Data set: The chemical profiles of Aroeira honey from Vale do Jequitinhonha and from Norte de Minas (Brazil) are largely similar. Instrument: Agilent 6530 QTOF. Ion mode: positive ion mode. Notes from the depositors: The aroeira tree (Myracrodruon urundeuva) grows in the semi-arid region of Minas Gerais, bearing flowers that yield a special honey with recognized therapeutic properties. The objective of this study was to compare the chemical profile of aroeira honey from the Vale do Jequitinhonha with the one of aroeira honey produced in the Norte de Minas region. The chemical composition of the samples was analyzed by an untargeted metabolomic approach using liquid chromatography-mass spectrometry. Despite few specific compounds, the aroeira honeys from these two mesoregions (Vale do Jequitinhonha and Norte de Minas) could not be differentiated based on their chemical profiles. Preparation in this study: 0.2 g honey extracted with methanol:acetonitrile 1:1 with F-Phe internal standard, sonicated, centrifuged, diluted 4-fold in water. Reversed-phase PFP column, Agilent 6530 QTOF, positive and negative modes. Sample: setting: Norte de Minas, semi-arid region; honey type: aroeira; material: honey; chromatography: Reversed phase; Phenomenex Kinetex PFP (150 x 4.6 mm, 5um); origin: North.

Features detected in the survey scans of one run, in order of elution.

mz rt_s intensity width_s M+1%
265.005 563 2.5e3 5 -
365.107 563 1.4e3 5 -
351.132 563 1.2e3 3 -
359.134 563 1.2e3 4 -
450.237 563 1.1e3 5 -
152.982 563 9.9e2 3 -
161.096 563 8.7e2 13 -
191.002 564 2.0e3 6 -
139.075 564 1.4e3 19 -
244.047 564 1.3e3 4 -
234.146 564 1.2e3 5 -
311.141 564 1.1e3 11 -
316.975 564 1.1e3 6 -
204.010 564 1.1e3 5 -
123.044 564 1.0e3 4 -
105.044 564 1.1e3 7 -
261.044 564 1.0e3 6 -
275.997 564 9.9e2 4 -
141.000 564 9.6e2 7 -
373.183 565 2.7e3 4 21
315.157 565 1.8e3 15 -
388.255 565 1.6e3 4 -
122.968 565 1.0e3 16 -
194.119 565 9.3e2 15 -
463.174 565 8.9e2 29 -
371.227 565 2.3e3 5 -
463.168 565 1.1e3 9 -
137.059 565 1.0e3 6 -
162.111 565 9.6e2 9 -
345.153 565 9.4e2 6 -
234.151 566 1.3e3 13 -
153.139 566 9.8e2 22 -
391.285 566 1.3e3 37 -
141.037 566 9.6e2 9 -
367.068 567 9.0e2 11 -
166.961 567 8.9e2 10 -
134.942 567 8.5e2 21 -
113.061 567 8.5e2 12 -
176.070 567 1.5e3 5 -
365.106 567 9.6e2 3 -
367.133 567 8.6e2 8 -
109.077 568 9.9e2 11 -
446.799 568 9.3e2 49 -
311.171 568 8.6e2 3 -
233.138 568 8.6e2 16 -
261.130 568 1.5e3 25 -
149.061 569 2.0e3 17 -
349.100 569 1.6e3 17 -
150.113 569 1.2e3 16 -
143.065 569 8.9e2 7 -
148.039 569 8.5e2 14 -
269.130 569 1.9e3 4 -
349.184 569 1.2e3 14 -
209.112 569 1.0e3 3 -
111.011 569 9.6e2 10 -
473.828 569 8.7e2 22 -
185.107 570 1.5e3 4 -
289.130 570 1.2e3 7 -
407.190 570 2.5e3 4 -
297.238 570 1.5e3 3 -
105.035 570 1.3e3 10 -
123.080 570 1.3e3 8 -
217.105 570 1.2e3 4 -
257.135 570 1.1e3 9 -
164.930 571 9.1e2 13 -
317.113 571 8.5e2 5 -
349.103 571 1.6e3 5 -
352.110 571 1.5e3 4 -
167.033 571 9.0e2 6 -
188.071 572 3.1e3 5 -
274.118 572 2.0e3 5 -
216.124 572 9.3e2 8 -
337.091 573 1.9e3 7 -
203.082 573 1.2e3 4 -
216.979 573 9.7e2 9 -
249.085 573 8.7e2 3 -
445.794 573 2.1e3 5 -
128.070 573 1.6e3 4 -
141.958 573 1.4e3 23 -
110.072 573 1.2e3 9 -
123.117 573 8.9e2 7 -
135.081 573 8.6e2 9 -
347.126 574 2.5e3 12 24
323.110 574 3.2e3 4 -
473.192 574 2.1e3 7 -
273.180 574 1.3e3 6 -
134.894 574 1.3e3 43 -
311.114 574 9.9e2 5 -
152.070 575 2.5e3 5 -
109.065 575 2.4e3 6 -
217.108 575 1.3e3 4 -
122.064 575 1.1e3 5 -
120.048 575 9.2e2 10 -
313.119 575 8.8e2 4 -
114.067 575 8.5e2 24 -
152.072 575 2.3e3 5 -
126.967 575 1.6e3 9 -
120.045 575 1.2e3 4 -
111.045 575 1.0e3 7 -
243.942 575 9.6e2 30 -
